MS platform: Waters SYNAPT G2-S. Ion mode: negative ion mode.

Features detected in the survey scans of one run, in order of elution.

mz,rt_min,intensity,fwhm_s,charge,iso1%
335.043,1.20,4.7e2,5,-,-
246.098,1.20,3.2e2,5,-,-
365.153,1.20,2.7e2,8,-,-
483.074,1.20,2.7e2,7,-,-
639.679,1.20,2.2e2,5,-,-
178.051,1.20,2.1e2,10,-,-
507.131,1.22,3.3e3,4,-,-
200.055,1.22,1.3e3,4,-,-
175.060,1.22,6.7e2,3,-,-
304.101,1.22,4.0e2,9,-,-
156.066,1.22,4.0e2,5,-,-
367.027,1.22,3.0e2,8,-,-
262.038,1.22,2.1e2,11,-,-
218.067,1.24,1.7e3,4,-,-
170.045,1.24,8.7e2,4,-,-
477.080,1.24,3.9e2,17,-,-
320.068,1.24,3.2e2,10,-,-
149.025,1.24,2.3e2,9,-,-
289.055,1.25,1.6e3,6,-,-
184.061,1.25,1.4e3,5,-,-
325.016,1.25,1.3e3,6,-,-
403.097,1.25,6.2e2,5,-,-
622.178,1.25,3.9e2,6,-,-
365.044,1.25,2.8e2,11,-,-
406.952,1.25,2.6e2,9,-,-
369.005,1.27,3.3e3,6,-,-
381.011,1.27,2.0e3,6,-,-
277.001,1.27,8.5e2,6,-,-
172.061,1.27,7.7e2,7,-,-
136.040,1.27,5.2e2,4,-,-
296.998,1.27,4.6e2,6,-,-
204.088,1.27,4.4e2,8,-,-
402.992,1.27,3.9e2,10,-,-
340.988,1.27,3.3e2,7,-,-
292.959,1.27,2.6e2,13,-,-
362.973,1.27,2.1e2,5,-,-
384.979,1.29,1.0e3,6,-,-
406.960,1.29,9.8e2,5,-,-
390.986,1.29,9.8e2,5,-,-
308.079,1.29,8.6e2,14,-,-
165.022,1.29,8.2e2,11,-,-
471.921,1.29,5.0e2,5,-,-
303.008,1.29,2.6e2,16,-,-
113.024,1.32,3.0e3,7,-,-
175.024,1.32,2.8e3,6,-,-
167.035,1.32,1.8e3,8,-,-
305.055,1.32,1.6e3,5,-,-
313.053,1.32,1.6e3,5,-,-
117.055,1.32,1.3e3,6,-,-
357.041,1.32,1.2e3,5,-,-
254.990,1.32,1.2e3,12,-,-
295.128,1.32,8.1e2,5,-,-
231.991,1.32,7.4e2,7,-,-
542.047,1.32,6.2e2,5,-,-
343.065,1.32,5.8e2,4,-,-
379.021,1.32,4.4e2,7,-,-
401.033,1.32,2.9e2,8,-,-
401.005,1.32,2.6e2,7,-,-
100.048,1.32,2.3e2,9,-,-
481.067,1.33,2.6e3,5,-,-
202.071,1.33,1.8e3,5,-,-
298.069,1.33,1.8e3,3,-,-
244.998,1.33,1.8e3,11,-,-
183.027,1.33,1.8e3,7,-,-
218.997,1.33,1.3e3,5,-,-
232.028,1.33,1.2e3,4,-,-
101.024,1.33,1.1e3,6,-,-
470.089,1.33,1.1e3,6,-,-
308.097,1.33,1.0e3,6,-,-
444.019,1.33,8.9e2,5,-,-
394.993,1.33,5.2e2,6,-,-
135.031,1.33,4.9e2,7,-,-
157.036,1.33,4.8e2,7,-,-
304.103,1.33,3.8e2,12,-,-
389.066,1.33,3.4e2,6,-,-
158.083,1.33,3.3e2,9,-,-
199.002,1.33,2.8e2,7,-,-
495.108,1.33,2.1e2,9,-,-
337.077,1.35,2.0e3,6,-,-
493.079,1.35,1.6e3,3,-,-
383.117,1.35,1.2e3,4,-,-
250.038,1.35,1.1e3,6,-,-
179.035,1.35,9.5e2,4,-,-
280.973,1.35,9.1e2,3,-,-
355.065,1.35,9.0e2,8,-,-
549.104,1.35,8.9e2,4,1,19
130.087,1.35,4.2e2,9,-,-
483.067,1.35,3.8e2,5,-,-
187.007,1.35,3.7e2,4,-,-
538.135,1.35,3.5e2,8,-,-
426.066,1.35,2.1e2,8,-,-
108.045,1.37,2.1e3,3,-,-
147.066,1.37,1.4e3,5,-,-
317.098,1.37,6.9e2,4,-,-
142.051,1.37,6.2e2,5,-,-
129.056,1.37,5.7e2,4,-,-
192.981,1.37,5.4e2,8,-,-
114.092,1.37,5.1e2,8,-,-
191.093,1.37,4.3e2,4,-,-
552.036,1.37,4.2e2,4,-,-
